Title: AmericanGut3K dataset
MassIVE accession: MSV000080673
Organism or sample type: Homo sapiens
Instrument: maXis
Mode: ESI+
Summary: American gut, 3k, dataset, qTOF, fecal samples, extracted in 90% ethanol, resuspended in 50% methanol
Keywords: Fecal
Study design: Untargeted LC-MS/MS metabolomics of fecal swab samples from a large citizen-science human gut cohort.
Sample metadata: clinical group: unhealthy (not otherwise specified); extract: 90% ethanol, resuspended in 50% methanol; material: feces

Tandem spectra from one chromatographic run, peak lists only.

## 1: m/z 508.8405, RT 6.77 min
m/z | Rel. Int.
:-: | :-:
89.0592 | 9.8
133.0842 | 11.4
177.1134 | 6.4
227.1991 | 69.9
228.2033 | 15.1
255.2307 | 100.0
256.2329 | 12.9
500.8259 | 6.4
507.2955 | 12.4
508.8458 | 5.7

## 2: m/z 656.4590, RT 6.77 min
m/z | Rel. Int.
:-: | :-:
81.0688 | 4.1
87.0425 | 28.4
89.0572 | 3.7
133.0921 | 2.7
177.1070 | 3.6
195.1503 | 3.4
227.1993 | 100.0
228.2013 | 16.9
653.3417 | 3.7
656.4623 | 64.6

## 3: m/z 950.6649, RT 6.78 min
m/z | Rel. Int.
:-: | :-:
89.0579 | 12.8
133.0845 | 16.6
177.1116 | 4.1
253.2166 | 2.6
255.2311 | 100.0
256.2341 | 16.1
257.2336 | 4.0
283.2643 | 8.0
299.2554 | 2.8
950.6641 | 35.8

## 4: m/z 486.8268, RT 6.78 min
m/z | Rel. Int.
:-: | :-:
89.0590 | 9.8
133.0853 | 3.7
166.0882 | 4.0
177.1148 | 4.1
188.1026 | 4.1
255.2314 | 100.0
256.2344 | 21.9
333.1919 | 3.8
373.2194 | 4.6
485.3155 | 8.5

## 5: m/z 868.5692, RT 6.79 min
m/z | Rel. Int.
:-: | :-:
89.0566 | 1.7
255.2312 | 8.2
256.2353 | 8.6
257.2365 | 3.8
639.3582 | 1.8
864.6168 | 6.7
865.6142 | 2.8
868.5713 | 100.0

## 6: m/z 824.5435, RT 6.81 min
m/z | Rel. Int.
:-: | :-:
255.2309 | 7.5
256.2359 | 6.0
257.2377 | 1.9
595.3298 | 2.9
820.5911 | 5.1
821.5908 | 1.8
824.5439 | 100.0

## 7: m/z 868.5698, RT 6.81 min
m/z | Rel. Int.
:-: | :-:
89.0586 | 1.4
133.0843 | 1.6
255.2309 | 9.8
256.2353 | 6.4
257.2345 | 2.9
639.3560 | 2.6
864.6202 | 6.3
865.6139 | 3.1
868.5704 | 100.0

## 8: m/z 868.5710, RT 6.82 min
m/z | Rel. Int.
:-: | :-:
227.2019 | 1.3
255.2314 | 7.9
256.2331 | 5.3
257.2387 | 4.2
639.3608 | 2.4
640.3489 | 1.3
864.6180 | 7.8
865.6188 | 3.3
866.6246 | 1.2
868.5686 | 100.0

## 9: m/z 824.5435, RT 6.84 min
m/z | Rel. Int.
:-: | :-:
255.2307 | 5.4
256.2358 | 7.3
257.2362 | 2.5
595.3322 | 2.5
820.5954 | 5.0
821.5963 | 1.9
824.5441 | 100.0

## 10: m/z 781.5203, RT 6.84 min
m/z | Rel. Int.
:-: | :-:
779.5151 | 100.0
781.5223 | 10.3

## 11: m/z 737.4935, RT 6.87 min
m/z | Rel. Int.
:-: | :-:
735.4877 | 100.0
737.4954 | 10.7

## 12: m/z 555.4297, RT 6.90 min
m/z | Rel. Int.
:-: | :-:
89.0583 | 3.3
133.0843 | 3.1
255.2310 | 100.0
256.2344 | 19.3
537.4000 | 13.0
538.4011 | 4.1
555.4283 | 6.0

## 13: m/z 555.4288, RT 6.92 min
m/z | Rel. Int.
:-: | :-:
89.0582 | 2.4
133.0844 | 2.6
255.2309 | 100.0
256.2340 | 16.6
537.3995 | 14.7
538.4019 | 4.3
555.4268 | 6.0

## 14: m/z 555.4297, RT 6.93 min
m/z | Rel. Int.
:-: | :-:
89.0586 | 2.8
133.0848 | 2.8
255.2312 | 100.0
256.2348 | 16.5
537.4000 | 19.8
538.4022 | 6.0
555.4288 | 9.3

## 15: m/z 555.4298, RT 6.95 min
m/z | Rel. Int.
:-: | :-:
89.0583 | 2.5
133.0841 | 3.0
255.2311 | 100.0
256.2348 | 17.0
537.3998 | 14.3
538.4033 | 4.6
555.4298 | 7.4

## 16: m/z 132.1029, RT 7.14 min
m/z | Rel. Int.
:-: | :-:
86.0940 | 100.0
132.1031 | 67.4

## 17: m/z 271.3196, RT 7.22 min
m/z | Rel. Int.
:-: | :-:
148.0157 | 71.9
232.1456 | 57.7
271.3164 | 100.0

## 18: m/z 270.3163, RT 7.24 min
m/z | Rel. Int.
:-: | :-:
233.1860 | 6.8
270.3158 | 100.0

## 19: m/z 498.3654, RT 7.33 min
m/z | Rel. Int.
:-: | :-:
89.0583 | 8.2
165.0935 | 5.7
177.1158 | 4.2
283.2616 | 100.0
284.2665 | 18.0
285.2760 | 6.8
492.3306 | 6.2
492.8156 | 7.3
495.3167 | 4.5
496.4225 | 4.4

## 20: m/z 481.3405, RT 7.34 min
m/z | Rel. Int.
:-: | :-:
87.0461 | 7.4
89.0581 | 25.2
95.0848 | 8.8
133.0846 | 23.2
134.0872 | 8.6
177.1110 | 15.5
239.2389 | 9.7
283.2615 | 100.0
284.2670 | 19.0
479.3314 | 26.6

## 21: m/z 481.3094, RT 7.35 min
m/z | Rel. Int.
:-: | :-:
89.0581 | 15.5
133.0849 | 23.9
177.1104 | 10.6
221.1393 | 5.0
239.2361 | 8.4
283.2622 | 100.0
284.2655 | 12.7
285.2673 | 4.0
479.3315 | 6.7
481.3065 | 64.6

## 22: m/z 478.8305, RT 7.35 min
m/z | Rel. Int.
:-: | :-:
81.0664 | 7.0
85.0990 | 6.4
87.0419 | 5.0
89.0586 | 13.4
133.0832 | 14.1
155.0959 | 4.7
177.1167 | 4.6
239.2371 | 5.1
283.2610 | 100.0
284.2665 | 38.2

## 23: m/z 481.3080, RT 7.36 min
m/z | Rel. Int.
:-: | :-:
89.0574 | 7.2
95.0837 | 2.5
133.0836 | 12.1
177.1119 | 8.7
239.2359 | 4.7
265.1624 | 2.4
283.2621 | 65.0
284.2638 | 17.5
478.8286 | 3.1
481.3069 | 100.0

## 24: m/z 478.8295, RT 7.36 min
m/z | Rel. Int.
:-: | :-:
85.1040 | 2.7
89.0569 | 5.5
133.0831 | 9.6
144.0754 | 3.3
177.1077 | 3.6
233.0715 | 2.7
239.2385 | 6.7
283.2613 | 100.0
284.2634 | 13.6
470.3051 | 4.2

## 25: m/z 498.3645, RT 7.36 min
m/z | Rel. Int.
:-: | :-:
85.0992 | 5.1
87.0429 | 2.5
89.0599 | 7.2
133.0846 | 4.0
239.2364 | 5.6
276.1506 | 2.5
283.2625 | 100.0
284.2637 | 17.0
351.2533 | 2.4
492.3259 | 7.2

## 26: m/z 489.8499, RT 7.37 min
m/z | Rel. Int.
:-: | :-:
89.0555 | 9.5
133.0896 | 5.6
137.1346 | 3.5
153.1263 | 3.4
283.2640 | 100.0
284.2621 | 15.2
307.7247 | 5.7
397.2531 | 4.4
487.3195 | 10.4
487.3630 | 4.7

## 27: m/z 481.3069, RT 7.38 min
m/z | Rel. Int.
:-: | :-:
89.0578 | 6.2
133.0846 | 7.0
177.1118 | 2.7
188.0988 | 2.2
239.2391 | 4.1
283.2625 | 56.3
284.2630 | 10.8
470.3185 | 1.9
479.3308 | 3.2
481.3071 | 100.0

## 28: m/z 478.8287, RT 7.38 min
m/z | Rel. Int.
:-: | :-:
87.0382 | 4.2
89.0578 | 14.3
96.0897 | 4.2
133.0859 | 13.0
177.1102 | 9.6
210.1158 | 7.6
239.2347 | 6.0
283.2627 | 100.0
284.2657 | 19.4
470.3145 | 9.6

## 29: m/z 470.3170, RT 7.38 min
m/z | Rel. Int.
:-: | :-:
85.0991 | 8.8
89.0577 | 10.4
95.0845 | 6.5
133.0840 | 13.2
177.1016 | 5.6
210.1177 | 4.2
239.1443 | 6.2
239.2338 | 7.3
283.2619 | 100.0
284.2641 | 15.6

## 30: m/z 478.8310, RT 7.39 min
m/z | Rel. Int.
:-: | :-:
85.0994 | 7.3
89.0582 | 10.7
109.1002 | 7.9
133.0843 | 7.0
239.2367 | 9.4
283.2623 | 100.0
284.2675 | 13.5
351.1973 | 5.8
470.8133 | 5.2
478.8254 | 5.0
